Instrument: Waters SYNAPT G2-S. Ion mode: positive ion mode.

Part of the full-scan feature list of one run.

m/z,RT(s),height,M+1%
813.687,729,4.0e2,-
690.529,729,3.8e2,-
751.570,730,1.3e3,48
420.041,730,1.3e3,-
663.457,730,8.4e2,-
544.456,730,6.3e2,-
788.635,730,5.8e2,-
774.606,730,5.6e2,-
756.633,730,5.0e2,-
700.518,730,4.0e2,-
858.699,730,3.8e2,-
809.574,731,6.9e2,-
775.616,731,5.6e2,-
734.531,731,5.1e2,-
533.313,731,5.1e2,-
743.621,731,4.0e2,-
418.264,731,3.7e2,-
733.525,732,6.1e2,-
742.620,732,4.7e2,-
446.975,732,4.2e2,-
570.457,732,4.0e2,-
368.425,732,3.9e2,-
790.644,732,3.8e2,-
793.595,732,3.6e2,-
280.096,733,5.1e2,-
827.625,733,5.1e2,-
670.561,733,5.1e2,-
703.539,733,4.2e2,-
752.074,734,1.2e3,68
675.515,734,7.1e2,-
705.502,734,6.8e2,-
692.491,734,5.4e2,36
473.309,734,5.3e2,-
816.710,734,4.8e2,-
482.404,734,4.5e2,-
771.567,734,4.4e2,-
871.652,734,3.9e2,-
715.486,734,3.7e2,-
439.193,735,4.6e2,-
877.715,735,4.3e2,-
814.638,735,3.8e2,-
730.569,735,3.7e2,-
539.377,736,7.9e2,-
921.729,736,4.4e2,-
549.486,736,4.4e2,-
601.430,736,4.1e2,-
526.432,736,3.7e2,-
691.489,737,1.7e3,-
789.637,737,8.2e2,-
858.715,737,4.7e2,-
867.683,737,4.2e2,-
230.248,738,1.4e3,-
676.518,738,3.7e2,-
304.300,739,9.0e2,-
506.316,739,8.0e2,-
876.708,739,5.2e2,-
734.538,739,4.1e2,-
745.596,739,3.8e2,-
468.961,739,3.7e2,-
776.534,740,5.1e2,-
761.586,740,4.5e2,-
696.575,740,4.3e2,-
689.536,740,3.7e2,-
766.655,740,3.7e2,-
820.743,741,5.0e2,-
577.446,741,4.7e2,-
645.451,741,3.7e2,-
902.728,741,3.7e2,-
539.383,742,1.3e3,-
523.411,742,9.7e2,-
747.556,742,5.4e2,-
768.711,742,4.5e2,-
695.590,742,4.4e2,-
839.289,742,4.3e2,-
665.388,742,4.3e2,-
733.550,742,4.2e2,-
693.527,742,3.6e2,-
796.736,744,1.3e3,-
822.756,744,1.0e3,-
815.653,744,9.9e2,-
820.732,744,8.8e2,-
844.684,744,8.6e2,-
829.666,744,8.3e2,-
258.279,744,8.0e2,-
549.418,744,7.8e2,-
357.212,744,7.6e2,-
638.483,744,7.5e2,-
815.708,744,7.2e2,-
789.643,744,6.8e2,75
667.456,744,6.6e2,-
801.689,744,6.5e2,44
566.389,744,6.1e2,-
594.368,744,5.7e2,-
813.601,744,5.7e2,-
557.408,744,5.2e2,-
787.676,744,5.1e2,-
740.636,744,4.4e2,-
920.714,744,4.1e2,-
896.718,744,4.1e2,-
828.712,744,4.0e2,-
